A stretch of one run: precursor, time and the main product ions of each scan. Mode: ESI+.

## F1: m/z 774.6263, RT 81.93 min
(184.0223 100.0)
(633.7291 4.3)
(731.6591 17.0)
(756.7478 9.0)

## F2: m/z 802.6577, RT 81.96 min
(184.0183 100.0)
(759.6260 6.2)
(784.5940 9.6)
(785.6978 6.0)
(802.6462 48.7)

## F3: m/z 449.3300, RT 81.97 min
(141.1873 9.8)
(179.0994 7.5)
(289.1207 8.1)
(290.1884 11.7)
(291.1582 17.3)
(311.1143 5.8)
(389.0473 42.5)
(391.0594 42.6)
(403.2990 7.8)
(405.4472 8.6)
(407.2156 17.2)
(431.3390 100.0)
(432.2869 22.4)
(440.4000 15.6)

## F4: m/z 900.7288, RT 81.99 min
(183.9839 100.0)
(492.4425 14.5)
(601.5870 55.4)
(603.5653 24.0)
(621.5009 11.8)
(627.6737 13.4)
(715.7491 9.6)
(824.5613 10.2)
(840.6292 8.9)
(841.6763 38.6)
(865.9924 11.2)
(882.2526 26.6)
(883.1332 24.4)
(883.8539 56.0)

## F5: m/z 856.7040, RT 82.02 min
(183.9923 100.0)
(797.7563 5.0)

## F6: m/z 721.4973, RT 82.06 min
(183.9726 100.0)
(185.0791 9.1)
(449.1902 4.7)
(464.7635 4.6)
(538.7097 4.8)
(594.4023 4.6)
(617.1334 4.7)
(636.2501 5.9)
(661.5519 13.0)
(677.2289 10.0)
(689.3497 5.6)
(703.3953 27.8)
(704.7128 4.3)

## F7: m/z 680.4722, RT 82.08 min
(311.2910 10.4)
(423.3333 9.0)
(533.9219 12.1)
(568.3853 9.7)
(594.2039 12.8)
(608.3152 12.7)
(620.1696 56.2)
(622.0416 41.2)
(623.5376 20.4)
(624.5698 28.7)
(638.9938 13.4)
(662.4774 88.6)
(663.4339 100.0)
(671.6669 18.8)

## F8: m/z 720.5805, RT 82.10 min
(184.0214 100.0)
(579.6729 5.0)
(702.6113 12.6)
(703.6154 4.6)

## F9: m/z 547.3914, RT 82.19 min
(305.1292 100.0)
(323.2090 23.8)
(417.2683 5.7)
(435.2013 69.3)
(487.3831 18.8)
(489.3486 10.9)
(529.4391 34.1)
(530.4072 42.3)

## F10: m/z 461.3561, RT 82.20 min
(95.0845 9.0)
(109.1002 7.7)
(123.1160 6.6)
(137.9983 8.6)
(149.0212 48.0)
(161.9978 7.3)
(179.0242 24.7)
(207.9693 8.8)
(222.9734 100.0)
(223.9745 31.2)
(224.9765 15.3)
(283.8496 5.9)
(403.2289 7.8)
(459.1799 20.4)

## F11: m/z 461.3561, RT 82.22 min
(85.0143 13.9)
(141.0885 24.6)
(155.1154 28.7)
(289.1179 36.2)
(303.1496 12.5)
(321.1314 11.2)
(333.2821 10.1)
(387.2444 15.4)
(401.2133 42.3)
(402.2947 15.4)
(403.3118 81.4)
(443.3813 100.0)
(444.3857 40.6)
(452.5060 18.7)

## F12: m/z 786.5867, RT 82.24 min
(184.0218 100.0)
(409.4341 4.3)
(595.7642 4.3)
(645.4714 5.9)
(726.4044 13.3)
(728.3357 5.6)
(729.5660 4.3)
(768.5737 35.9)

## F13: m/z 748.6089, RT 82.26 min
(184.0047 100.0)
(185.0710 9.8)
(364.2242 18.6)
(385.3303 6.1)
(563.7156 7.7)
(607.5559 11.8)
(688.4459 4.3)
(705.6865 4.7)
(729.6362 4.5)
(730.5214 19.8)
(731.5596 12.7)
(739.5437 4.4)

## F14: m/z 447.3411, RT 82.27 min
(149.0211 100.0)
(223.9707 4.2)
(264.9821 6.2)
(266.0020 4.3)

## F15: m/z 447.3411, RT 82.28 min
(85.1197 11.2)
(141.0616 56.3)
(289.0469 100.0)
(307.1690 33.0)
(387.0322 6.3)
(389.1164 7.2)
(429.3288 11.5)
(430.3376 7.8)

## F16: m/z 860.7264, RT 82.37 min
(184.0137 100.0)
(185.1147 26.7)
(186.0196 9.2)
(492.2747 4.7)
(587.7433 6.6)
(602.5633 7.1)
(737.7928 4.6)
(775.6129 8.8)
(800.5614 23.5)
(824.5200 6.9)
(842.7507 17.7)
(843.7593 14.4)
(854.7623 6.2)
(860.7212 72.6)

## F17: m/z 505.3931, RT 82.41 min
(435.2198 8.9)
(445.1395 25.7)
(445.9438 14.4)
(447.3631 25.1)
(459.4192 14.4)
(461.1129 7.3)
(462.2451 7.9)
(463.2122 8.6)
(469.3206 21.2)
(470.2516 13.0)
(487.4187 100.0)
(488.4359 34.8)
(489.5244 10.4)
(496.8460 26.3)

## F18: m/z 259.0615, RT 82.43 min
(145.1227 13.8)
(158.0547 13.9)
(175.2170 21.5)
(177.0269 13.0)
(181.1680 11.7)
(183.1152 14.8)
(185.1218 19.9)
(199.1151 46.6)
(213.0441 21.4)
(217.0850 66.3)
(227.1465 19.2)
(231.1861 14.8)
(241.2395 100.0)
(242.1045 47.7)

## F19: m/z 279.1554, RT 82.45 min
(95.0840 33.6)
(109.0999 26.0)
(121.0997 24.8)
(123.0787 22.1)
(135.1145 22.7)
(149.0210 100.0)
(182.9888 22.5)
(205.9700 28.0)
(218.9038 20.7)
(219.0371 64.9)
(222.9719 30.9)
(236.9990 21.5)
(261.1612 22.2)
(261.2146 28.9)

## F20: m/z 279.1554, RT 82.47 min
(111.1320 7.9)
(137.0500 10.9)
(149.1852 8.5)
(151.1307 15.6)
(166.9895 19.0)
(181.1558 11.2)
(205.0861 81.3)
(219.1501 18.1)
(221.0178 13.8)
(233.1309 15.3)
(235.0773 15.0)
(237.1691 16.7)
(261.1659 100.0)
(262.1758 15.1)

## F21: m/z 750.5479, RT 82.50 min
(184.0704 100.0)
(185.0742 17.6)
(186.0749 7.0)
(387.2844 6.0)
(398.9887 8.8)
(399.9911 7.6)
(400.9906 18.7)

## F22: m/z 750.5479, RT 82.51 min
(184.0081 100.0)
(185.0480 21.3)
(364.3337 49.4)
(387.3485 20.2)
(390.3834 40.6)
(609.9791 19.8)
(690.1890 22.5)
(691.1089 25.7)
(691.9573 71.1)
(692.7480 23.3)
(707.6360 54.5)
(732.3407 72.5)
(732.9816 20.6)
(733.6870 24.6)

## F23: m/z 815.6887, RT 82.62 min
(183.9930 100.0)
(185.0555 8.7)
(489.1319 7.9)
(573.5132 8.2)
(601.5668 6.5)
(613.2516 6.0)
(727.7629 8.6)
(755.4745 22.6)
(756.5376 8.0)
(757.5369 19.0)
(770.7874 13.0)
(779.4091 6.8)
(797.5970 38.1)
(798.5435 10.5)

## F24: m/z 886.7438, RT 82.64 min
(184.0409 100.0)
(185.0259 9.6)
(186.0743 9.1)
(603.0231 8.1)
(613.5178 9.4)
(629.8666 8.2)
(700.3391 7.0)
(826.0371 8.7)
(826.7770 7.8)
(827.5122 10.3)
(828.3835 7.1)
(844.5277 9.8)
(868.6172 28.9)
(869.6062 20.9)

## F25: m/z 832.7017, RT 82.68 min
(183.9468 100.0)
(185.0522 7.6)
(355.0477 4.5)
(773.6919 6.6)
(814.6202 5.5)
(815.5553 6.1)
(816.2217 4.3)

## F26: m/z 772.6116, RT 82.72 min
(184.0053 100.0)
(631.5800 6.4)
(712.5522 8.8)
(713.7148 9.3)
(729.6407 11.8)
(754.7406 13.7)
(755.5062 8.1)

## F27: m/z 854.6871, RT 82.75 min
(184.0445 16.4)
(794.5940 5.6)
(795.6748 100.0)
(836.8026 6.4)
(837.7087 13.0)

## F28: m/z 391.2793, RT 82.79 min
(71.0905 6.0)
(113.0726 22.7)
(148.9640 80.5)
(166.9185 16.9)
(261.0797 17.2)
(279.0834 100.0)
(373.2520 13.5)
(374.0772 4.3)

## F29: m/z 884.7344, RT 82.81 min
(184.0275 100.0)
(620.6489 4.4)
(823.5135 4.5)
(824.6259 5.3)
(825.7743 6.0)
(866.7042 6.9)
(867.4669 8.3)

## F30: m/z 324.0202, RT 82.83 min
(263.9355 100.0)
(264.8612 34.8)
(305.2949 9.4)
(306.1948 16.2)
(307.1915 7.6)

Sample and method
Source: Homo sapiens
MS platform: LTQ Orbitrap Velos
Run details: method: lipidomics LC-MS/MS, positive mode, C18 column, LTQ Orbitrap Velos; time: 36 h; material: cultured lung cells, lipid extract; strain: Calu-3; extract: MPLEx chloroform/methanol, organic phase (lipids); treatment: pandemic H1N1 influenza virus (Cal04)
Data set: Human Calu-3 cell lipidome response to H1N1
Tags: omics, lipidomics, H7N9
Repository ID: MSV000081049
